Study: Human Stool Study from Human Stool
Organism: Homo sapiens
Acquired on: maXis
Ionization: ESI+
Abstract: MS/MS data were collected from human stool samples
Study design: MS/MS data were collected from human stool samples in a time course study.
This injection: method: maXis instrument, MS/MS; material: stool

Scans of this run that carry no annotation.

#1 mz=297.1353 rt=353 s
m/z	RelativeIntensity
91.0510	7
103.0495	10
105.0658	22
106.0666	5
107.0450	24
115.0486	4
119.0799	7
120.0830	5
121.0602	20
129.0587	4
131.0443	6
132.0510	10
133.0592	88
134.0622	13
141.0644	4
145.0539	6
147.0739	100
148.0770	15
149.0521	8
155.0545	4
159.0736	10

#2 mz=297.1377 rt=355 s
m/z	RelativeIntensity
103.0520	13
105.0669	42
106.0713	6
107.0466	37
115.0505	7
119.0824	12
120.0795	4
121.0604	23
128.0571	4
129.0662	4
131.0469	8
132.0496	6
133.0600	100
134.0635	19
135.0780	6
135.1128	4
145.0603	6
147.0751	88
148.0791	8
149.0563	7
157.0585	9
159.0743	10
171.0707	7
175.0255	5
177.0864	5
225.0914	5

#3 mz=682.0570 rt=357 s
m/z	RelativeIntensity
102.0636	25
111.0672	19
124.0789	25
130.0599	15
133.0823	100
134.0882	20
146.0921	16
155.0968	29
175.0996	14
177.1072	44
196.0762	14
206.7694	15
209.1025	15
210.1109	15
217.1167	20
219.1100	14
247.0486	24
279.1292	17
285.1752	14
300.1512	23
331.1483	16
337.1305	29
363.6911	15
426.2062	14
451.1919	14
510.7547	15
540.7875	16
627.3107	14

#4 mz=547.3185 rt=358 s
m/z	RelativeIntensity
102.0676	8
133.0832	6
138.0264	5
144.0764	6
147.0487	4
147.0795	7
166.0815	11
175.0840	5
177.0558	6
177.1132	8
193.1137	5
199.0950	6
207.0484	5
224.0143	6
232.1250	7
239.0658	5
243.1204	5
244.1546	4
299.1692	100
300.1744	30
301.1746	5
422.2331	12
423.2403	6
424.2415	8
482.2690	7
530.2812	4
545.3292	7
545.5543	4

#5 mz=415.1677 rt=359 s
m/z	RelativeIntensity
87.8781	7
107.0627	5
112.0725	9
121.0623	6
133.0806	10
144.0737	5
147.0377	8
147.0763	7
149.0558	6
161.0973	8
161.1274	11
176.1257	5
185.0185	19
191.1063	6
193.1180	12
223.0857	5
236.1140	6
241.1147	9
244.0313	100
245.0357	24
250.1073	10
259.1226	7
294.1360	8
299.1478	5
310.0881	5
344.1690	6
358.8344	6
415.1664	36

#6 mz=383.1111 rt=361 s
m/z	RelativeIntensity
122.0341	5
145.0299	6
147.0390	4
150.0305	10
152.0478	5
153.0561	20
159.0427	5
163.0378	5
176.0443	9
177.0546	9
180.0402	5
182.0480	8
187.0378	7
191.0695	5
201.0532	5
235.0727	5
279.0639	6
294.0887	18
295.0907	6
322.0836	7
323.0879	5
350.0753	7
351.0804	6
353.0589	6
367.0772	7
368.0858	9
369.0952	5
383.1110	100

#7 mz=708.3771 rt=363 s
m/z	RelativeIntensity
147.0614	16
155.0699	13
159.0934	17
177.0544	14
177.0788	12
226.1514	15
315.1618	12
350.1746	13
386.1821	24
399.1980	13
458.2083	100
459.2104	89
460.2166	16
468.2484	12
497.6524	11
511.2725	16
512.2746	12
524.2811	16
525.2811	15
540.3107	15
564.2947	11
582.2768	18
583.2969	11
584.2938	20
585.3146	20
688.3181	11
706.3560	47
708.3752	41

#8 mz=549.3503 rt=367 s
m/z	RelativeIntensity
125.9768	8
177.0602	18
185.1164	10
193.0977	16
193.1475	10
226.0884	12
233.0720	9
236.0897	12
237.1537	9
283.1025	8
299.1799	81
299.2189	9
300.1883	100
301.1882	20
315.1212	13
318.7789	8
343.1750	8
360.1593	15
379.2474	11
385.8501	8
398.1364	9
419.1257	9
424.2726	18
425.2693	27
470.2778	9
529.3551	11
547.3544	38
549.3535	40

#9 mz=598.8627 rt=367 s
m/z	RelativeIntensity
102.0704	67
124.0837	24
131.0739	10
133.0888	100
134.0918	12
144.0817	22
146.0944	13
155.1045	18
164.0974	9
166.0935	17
168.1074	13
177.0563	16
177.1151	27
178.1161	10
219.0678	10
221.1388	12
232.1373	11
299.1402	12
329.0532	8
333.1875	8
353.2367	9
404.1958	10
437.2403	11
523.2808	10
565.3370	9
583.3321	10
597.2897	9
597.3589	14

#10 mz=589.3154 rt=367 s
m/z	RelativeIntensity
133.0894	6
299.1462	38
300.1483	7
301.1620	6
333.1908	5
346.1974	14
348.2143	20
349.2167	9
392.2043	11
405.2125	7
406.2215	18
407.2246	6
421.2451	15
422.2502	5
447.2267	8
462.2120	6
463.2156	6
464.2281	83
465.2339	62
466.2427	100
467.2466	24
589.3149	22

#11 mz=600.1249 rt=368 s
m/z	RelativeIntensity
101.0650	16
102.0717	38
111.0761	16
124.0827	37
133.0643	17
133.0889	100
146.0943	33
152.0624	17
157.8522	16
166.0952	23
175.0934	17
177.0167	15
177.0586	30
177.1159	69
221.1452	32
262.1225	15
265.1680	18
269.1820	16
303.1701	20
325.1589	16
349.2053	17
393.1975	21
437.6504	20
447.2603	18
466.2588	19
484.1626	18
513.2704	15
597.3682	24

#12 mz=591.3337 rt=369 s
m/z	RelativeIntensity
299.1477	47
300.1503	8
346.2026	7
348.2153	15
392.2059	9
406.2234	12
421.2474	11
464.2307	34
465.2368	28
466.2467	100
467.2482	35
468.2556	9
589.3174	8
591.3329	19

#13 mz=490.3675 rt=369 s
m/z	RelativeIntensity
102.0705	9
121.0706	9
133.0887	11
136.1207	7
144.0838	8
146.1043	6
147.1183	7
149.1024	6
161.0988	9
161.1385	20
165.0957	12
177.1150	6
190.1727	6
255.2179	27
256.2175	10
273.2290	61
274.2320	14
275.2342	6
383.3057	41
384.3110	11
401.3118	6
412.3333	50
413.3345	12
430.3431	100
431.3503	31
472.3548	19
473.3536	10
490.3641	48

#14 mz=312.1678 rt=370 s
m/z	RelativeIntensity
93.0731	8
94.1096	8
105.0763	10
107.0543	100
107.0864	8
108.0545	12
109.1046	8
121.0689	29
123.8724	10
147.0500	23
147.0849	8
148.0880	8
149.0501	9
149.1069	9
162.1096	8
163.0042	9
176.9815	11
199.0961	8
206.1219	19
208.0320	8
211.1024	9
212.2032	9
253.1682	8
255.1234	12
264.9087	9
270.9344	8
299.1462	10
312.1634	12

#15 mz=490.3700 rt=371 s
m/z	RelativeIntensity
121.0697	7
133.1055	4
138.0961	4
147.1216	5
156.1074	4
161.1008	7
161.1383	28
165.0962	9
255.2200	21
256.2203	7
273.2311	55
274.2336	13
383.3073	31
384.3108	10
412.3354	40
413.3350	10
430.3456	100
431.3496	30
432.3521	4
472.3597	18
473.3598	8
490.3712	56

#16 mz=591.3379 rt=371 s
m/z	RelativeIntensity
271.1468	4
299.1488	40
300.1499	10
301.1651	5
333.1959	5
346.2037	5
348.2182	10
392.2100	8
405.2162	6
406.2271	22
407.2303	4
421.2498	10
422.2510	4
447.2245	4
448.2417	6
464.2340	39
465.2409	36
466.2493	100
467.2513	31
468.2566	8
589.3223	12
591.3369	25

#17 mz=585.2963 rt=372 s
m/z	RelativeIntensity
144.0828	10
177.0666	12
224.1057	9
297.1349	16
299.1572	17
331.1830	14
344.1869	30
345.1938	10
346.2068	35
348.2180	9
360.2288	27
361.2279	16
390.1991	18
391.2018	12
392.2160	9
403.2114	20
404.2154	27
405.2166	15
406.2318	14
419.2371	22
420.2465	11
421.2582	19
462.2244	100
463.2295	84
464.2375	86
465.2465	36
466.2529	15
585.2910	39

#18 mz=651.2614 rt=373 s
m/z	RelativeIntensity
102.0723	26
117.0395	15
124.0878	45
133.0916	55
144.0827	24
145.0349	37
146.0394	9
146.1006	22
149.0684	8
155.1057	21
166.0960	17
168.1139	22
177.0624	100
177.1198	47
178.0650	25
178.1234	8
188.1095	13
210.1273	15
221.1531	12
243.1582	9
266.1750	9
307.1207	35
321.1396	8
345.1605	10
350.1153	8
381.2272	8
437.2643	8
457.1899	28

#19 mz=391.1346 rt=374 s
m/z	RelativeIntensity
119.0902	13
123.0885	16
133.0728	12
137.0745	13
145.0365	21
146.0417	22
147.1273	15
149.0687	13
159.1225	13
165.1361	13
174.0087	12
177.0633	38
181.1069	12
192.9801	13
210.0970	15
211.1586	12
227.1106	13
242.2027	13
245.0727	13
268.2407	13
279.0984	12
322.1740	14
327.1996	18
328.1349	13
337.2838	13
355.2815	24
389.2531	12
391.1321	100

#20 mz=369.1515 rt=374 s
m/z	RelativeIntensity
117.0401	15
145.0362	76
146.0394	8
149.0677	11
161.0680	4
177.0639	100
178.0672	11

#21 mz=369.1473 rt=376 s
m/z	RelativeIntensity
117.0386	14
145.0341	79
146.0386	8
149.0659	15
161.0665	4
177.0618	100
178.0644	12

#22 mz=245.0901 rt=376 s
m/z	RelativeIntensity
105.0454	18
117.0389	100
133.0802	18
143.0613	26
145.0339	92
146.0363	23
149.0637	19
157.0014	32
161.0657	18
171.9893	25
172.9906	21
175.0090	21
177.0615	79
178.0610	27
189.0323	22
189.9967	32
200.9908	27
207.0383	27
211.0376	18
215.0137	24
216.0145	26
217.0217	28
217.9941	44
225.0496	20
231.0387	45
235.0376	25
236.0078	46
243.0401	18

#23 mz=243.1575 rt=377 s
m/z	RelativeIntensity
117.0375	28
121.0718	12
134.0386	10
142.1650	14
145.0335	100
146.0348	20
149.0638	22
155.9977	10
160.9118	11
161.0607	15
164.0409	11
164.1631	10
172.9946	12
175.0120	26
177.0591	52
178.0661	19
180.1811	13
186.2235	10
189.9914	13
194.9774	10
195.1301	14
199.0092	12
199.9846	26
217.9964	12
231.0387	11
235.0386	18
236.0048	21
239.0231	11

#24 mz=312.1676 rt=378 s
m/z	RelativeIntensity
103.0579	12
107.0532	70
108.0571	7
121.0689	100
122.0720	11
147.0846	26
148.0810	20
149.0647	22
164.1115	60
165.1145	8
312.1681	9

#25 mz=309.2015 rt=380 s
m/z	RelativeIntensity
93.0751	6
103.0588	8
107.0538	99
121.0703	100
147.0871	29
148.0798	28
149.0657	21
164.1134	72
188.1125	5
190.0951	6
208.0797	5
277.1389	5

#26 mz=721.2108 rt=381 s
m/z	RelativeIntensity
102.0727	53
124.0861	50
131.0736	12
133.0908	100
134.0947	11
144.0848	18
146.0997	23
149.0642	8
155.0761	9
155.1054	28
159.1034	10
166.0962	12
168.1158	9
175.1016	10
177.0610	13
177.1181	65
188.1102	9
190.1231	9
196.0909	8
210.1198	16
219.1335	9
221.1434	29
265.1724	13
351.1069	14
353.2328	11
371.2426	10
392.1374	8
427.2256	9

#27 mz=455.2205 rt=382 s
m/z	RelativeIntensity
95.0542	43
145.0703	34
147.0852	48
151.1197	36
171.0833	78
177.0958	49
183.0861	34
185.1020	100
197.1006	76
199.0811	34
199.1155	92
201.0945	30
207.1175	31
217.0955	35
231.1203	33
235.1184	66
245.1257	72
247.1044	69
249.1342	54
253.1275	32
273.1346	38
281.1261	34
353.1817	33
365.1885	36
377.1853	31
413.2069	43
438.2172	33
455.2147	34

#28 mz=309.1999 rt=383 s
m/z	RelativeIntensity
102.0480	9
103.0580	9
107.0535	98
109.0747	8
121.0683	100
129.0673	7
133.0655	6
133.1091	6
145.0754	7
147.0462	9
147.0844	38
148.0818	19
148.9688	6
149.0636	23
164.1126	94
172.0364	7
173.0620	10
180.0723	6
186.0995	8
187.0063	6
190.0981	12
194.0593	6
203.0367	10
203.1273	6
229.0454	6
233.1308	8
251.0959	10
297.0666	7

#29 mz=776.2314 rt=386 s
m/z	RelativeIntensity
102.0706	51
111.0750	10
113.0626	7
117.0933	9
124.0848	54
131.0736	8
133.0898	100
134.0927	20
144.0797	17
146.0962	39
155.1019	43
159.1049	8
161.1167	9
166.0948	13
175.0921	22
177.1143	79
178.1188	21
188.1042	21
190.1222	10
199.1299	10
210.1171	23
221.1408	16
232.1342	8
249.1192	8
277.1010	7
298.1630	7
312.1587	8
613.3472	8

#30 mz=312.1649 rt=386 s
m/z	RelativeIntensity
93.0753	5
103.0564	16
104.0639	5
107.0516	100
108.0553	17
120.9397	5
121.0675	99
122.0719	9
133.0801	5
139.1159	5
147.0436	8
147.0821	22
148.0792	21
149.0628	35
150.0667	8
157.0792	5
159.0075	5
162.0599	6
164.0320	5
164.0676	5
164.1100	54
176.8467	5
190.0900	6
191.0929	10
221.0605	5
231.0425	5
268.0568	5
312.1620	16

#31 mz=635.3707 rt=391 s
m/z	RelativeIntensity
102.0666	59
124.0788	47
131.0698	14
133.0833	100
134.0877	15
138.0297	16
144.0743	63
146.0911	21
155.0957	20
166.0876	28
168.1012	31
174.0698	16
175.0970	13
177.0504	22
177.1078	86
178.1115	16
192.0919	17
196.0768	13
221.1080	16
221.1329	29
222.1407	16
232.1259	14
243.1131	14
277.0870	14
299.1307	22
303.1652	28
349.1655	16
391.1104	13

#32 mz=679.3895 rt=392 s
m/z	RelativeIntensity
102.0657	51
124.0776	42
131.0669	12
133.0827	100
134.0858	12
137.0596	7
144.0732	49
145.0209	8
146.0899	24
155.0945	24
159.0962	9
166.0858	29
168.1013	14
174.0656	7
175.0904	13
177.1078	69
178.1120	9
188.0984	12
190.1142	14
196.0792	10
210.1103	10
218.0883	10
219.1164	10
221.1312	16
232.1211	8
437.2208	7
481.2488	9
613.3230	12

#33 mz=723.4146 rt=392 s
m/z	RelativeIntensity
102.0648	29
117.0884	11
124.0777	35
131.0648	8
133.0824	100
144.0727	56
146.0892	29
166.0853	50
168.1004	11
177.1065	75
188.0969	35
199.0902	8
199.1194	9
210.1089	26
221.1309	34
232.1231	19
235.7865	10
254.1344	12
265.1555	10
276.1467	8
287.1364	8
393.1951	11
419.2129	8
437.2225	8
481.2499	8
569.2979	10
613.3184	8
701.3701	12

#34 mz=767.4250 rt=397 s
m/z	RelativeIntensity
102.0639	28
117.0841	7
124.0766	35
131.0629	8
133.0800	100
134.0820	8
144.0704	51
146.0845	18
149.0736	6
155.0907	23
157.0765	6
166.0826	25
168.0970	24
177.1026	72
178.1074	8
188.0947	25
190.1093	12
199.1163	6
210.1035	20
219.1114	8
221.1248	18
232.1157	16
265.1460	7
279.7968	7
287.1299	9
309.1579	7
375.1833	8
701.3497	7

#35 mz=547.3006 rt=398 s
m/z	RelativeIntensity
102.0628	57
115.0703	7
117.0854	9
124.0741	41
130.0363	8
131.0527	19
133.0790	100
134.0825	6
137.0565	9
138.0219	9
139.0426	5
144.0694	16
145.0111	6
146.0860	31
152.0512	15
155.0927	12
166.0826	7
168.0976	16
174.0624	7
177.1020	43
188.0910	11
196.0744	11
221.1254	11
233.0556	10
393.1859	9
437.2102	12
482.2297	6
525.2624	7

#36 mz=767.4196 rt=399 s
m/z	RelativeIntensity
102.0634	27
113.0538	10
124.0743	25
133.0789	100
134.0842	12
137.0549	14
144.0698	18
146.0867	36
149.0767	13
155.0924	21
159.0902	15
161.0510	9
161.1085	10
166.0823	13
168.0972	27
177.0450	22
177.1025	37
188.0913	12
199.0810	13
201.1019	12
210.1048	19
215.1250	11
221.1276	17
229.1412	11
232.1135	11
254.1231	13
450.2170	10
657.3366	11

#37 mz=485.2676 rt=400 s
m/z	RelativeIntensity
102.0646	26
107.0463	17
121.0584	59
131.0587	17
137.1246	17
147.0734	61
149.0558	19
174.0586	24
177.0445	21
177.1012	22
196.0786	25
202.1163	20
203.1199	21
218.1411	100
219.1431	21
233.0560	19
242.1371	24
242.8397	17
295.1157	18
335.1759	56
336.1829	41
338.1525	27
359.1354	21
366.1416	18
366.1859	97
367.1898	64
425.2014	22
483.2198	42

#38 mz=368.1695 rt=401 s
m/z	RelativeIntensity
115.0523	5
117.0278	24
117.0644	7
132.0052	26
136.0444	6
145.0214	76
146.0245	9
149.0518	15
161.0523	11
161.1235	5
177.0448	100
178.0482	13
225.0781	6
253.0742	7
262.1479	10
285.0968	8
308.1524	16
322.1649	9
368.1699	6

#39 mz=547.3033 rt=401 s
m/z	RelativeIntensity
102.0652	41
124.0749	72
133.0797	100
134.0813	17
144.0709	42
147.0365	17
152.0517	29
155.0879	23
166.0803	17
177.1019	39
178.1075	20
188.0948	20
189.0301	17
196.0745	38
205.0049	29
207.0437	23
210.1072	15
221.1262	22
233.0583	23
240.0972	42
262.1245	16
276.1456	15
371.1985	15
379.2849	16
395.2273	22
481.2342	23
525.2600	20
535.2503	15

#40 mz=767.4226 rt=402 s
m/z	RelativeIntensity
102.0638	38
124.0757	40
133.0802	100
138.0239	15
144.0695	62
146.0572	15
147.0322	14
149.0850	18
164.0849	16
166.0802	21
167.0596	15
168.1005	14
177.0468	35
177.1014	70
178.1126	15
188.0921	26
189.0432	15
199.1136	26
239.1038	15
301.1292	21
320.1570	18
368.1635	23
369.0989	15
443.0875	15
499.9997	15
504.9990	15
586.3178	17
677.0776	15

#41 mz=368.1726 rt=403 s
m/z	RelativeIntensity
117.0298	23
118.0334	5
131.0114	4
132.0072	12
134.0315	4
137.0512	7
145.0228	76
146.0253	9
149.0537	20
161.0515	11
177.0468	100
178.0493	15
179.0508	5
253.0730	7
262.1547	6
285.0983	9
308.1505	6
322.1698	5
368.1757	8

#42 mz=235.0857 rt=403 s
m/z	RelativeIntensity
94.0274	12
103.0499	14
117.0282	37
123.0350	11
127.0527	12
128.0578	59
129.0633	35
130.0666	17
131.0801	12
134.0662	12
137.0472	11
139.9992	11
145.0220	43
145.0581	30
149.0521	16
155.0527	17
157.0581	100
158.0237	12
158.0609	17
159.0373	15
174.0637	27
177.0465	38
185.0134	12
185.0481	47
187.0358	18
189.0829	17
202.0511	15
219.0001	12

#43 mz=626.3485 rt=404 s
m/z	RelativeIntensity
102.0647	20
115.0702	17
124.0769	54
131.0582	11
133.0810	100
144.0708	45
146.0869	52
147.0333	14
149.0772	11
151.0536	12
155.0916	20
164.0851	13
166.0798	14
168.1001	12
177.1038	77
188.0953	23
189.0325	10
207.0441	11
210.1053	18
218.0885	13
221.1278	29
233.0599	13
308.0634	14
349.1718	10
351.0721	18
393.1892	14
479.2209	11
613.3021	10

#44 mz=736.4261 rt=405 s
m/z	RelativeIntensity
102.0687	52
117.0878	27
124.0791	39
133.0849	100
134.0835	16
137.0573	18
144.0750	47
146.0929	26
151.0393	16
155.0964	23
160.0427	20
166.0865	51
168.1020	28
175.0968	15
177.0552	27
177.1093	61
188.1000	37
190.1181	39
199.1216	19
210.1133	15
212.1289	21
221.1328	16
230.0800	16
232.1272	18
254.1390	19
391.1081	17
481.2573	18
657.3464	15

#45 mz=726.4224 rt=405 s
m/z	RelativeIntensity
102.0666	36
124.0808	42
133.0843	100
144.0724	47
146.0914	34
155.0956	16
159.0946	17
164.0936	21
166.0901	43
168.1010	14
177.1108	48
188.0973	31
210.1158	17
221.1336	13
227.1205	20
232.1264	18
250.7966	16
287.1370	13
306.1491	18
327.1977	13
333.1735	13
361.0892	16
391.1085	18
419.2153	17
425.1037	13
459.2846	15
603.2479	13
613.3363	13

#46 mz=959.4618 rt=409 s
m/z	RelativeIntensity
155.0688	16
177.0601	76
343.1737	18
365.1532	15
383.1688	16
410.1522	18
491.2459	27
523.2723	15
531.2239	16
544.2326	15
555.2192	18
559.2264	18
560.2250	19
591.2562	15
658.3205	45
659.3228	18
685.3165	18
691.2800	100
691.3820	15
692.2854	77
693.2837	27
783.4135	19
784.4160	15
816.3784	39
817.3659	26
818.3934	19
819.3801	30
959.4663	29

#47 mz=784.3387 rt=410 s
m/z	RelativeIntensity
133.0691	27
144.0810	30
145.0316	32
151.0436	26
166.0947	34
177.0600	92
308.1472	27
333.1259	30
360.1172	91
360.1884	27
361.1248	56
369.1379	29
417.1877	26
456.1955	24
473.3124	24
482.2654	25
483.2017	51
484.1938	25
493.1873	43
506.1752	29
510.1843	44
608.2883	26
614.2504	30
641.2307	29
642.2453	55
643.2517	100
644.2583	87
645.2697	28

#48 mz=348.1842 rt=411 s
m/z	RelativeIntensity
107.0895	7
110.0627	10
117.0367	18
118.0392	11
131.0515	18
133.0655	7
145.0305	70
145.0690	13
146.0268	14
149.0609	17
152.1072	38
153.1101	11
163.0794	15
170.1178	7
177.0551	100
178.0650	11
183.1167	7
185.0614	9
198.1112	18
215.0644	7
217.2035	7
219.1385	11
224.1543	13
231.0987	7
231.1254	7
237.1247	8
249.0564	7
348.1852	13

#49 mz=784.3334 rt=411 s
m/z	RelativeIntensity
102.0709	33
124.0832	26
133.0882	29
144.0781	26
145.0327	27
160.0703	19
165.0736	33
177.0551	90
177.1119	37
232.1312	28
287.7910	20
360.1147	33
361.1212	54
362.1201	28
390.1742	28
391.1203	26
483.1955	32
485.2006	21
491.1748	21
492.1906	19
493.1823	52
506.2726	21
555.2303	22
641.2321	36
642.2478	100
643.2501	65
644.2543	68
659.2539	22

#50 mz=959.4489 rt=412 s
m/z	RelativeIntensity
111.0475	24
135.0026	20
145.0319	22
155.0696	37
177.0565	62
178.0551	44
259.1054	21
367.1277	26
434.1978	19
491.2285	25
515.2198	23
534.2339	23
536.3091	21
541.1932	30
559.2097	43
593.3232	28
657.3206	20
658.3087	23
684.2988	22
685.3188	19
691.2687	100
692.2689	48
693.2834	37
809.3959	20
816.3580	25
818.3614	37
942.4301	25
959.4611	67

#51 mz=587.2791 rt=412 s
m/z	RelativeIntensity
124.0814	8
133.0633	6
133.0863	11
145.0290	7
146.0958	9
166.0869	7
177.0527	7
177.1095	8
220.0949	7
237.1042	6
255.1426	6
281.1222	6
297.1201	15
298.0633	7
298.1263	6
298.7844	5
299.1350	100
300.1380	33
300.1746	5
301.1507	13
332.1703	6
447.2328	5
450.1887	6
463.1953	6
527.2571	7
569.2545	6
585.2609	17
587.2836	61
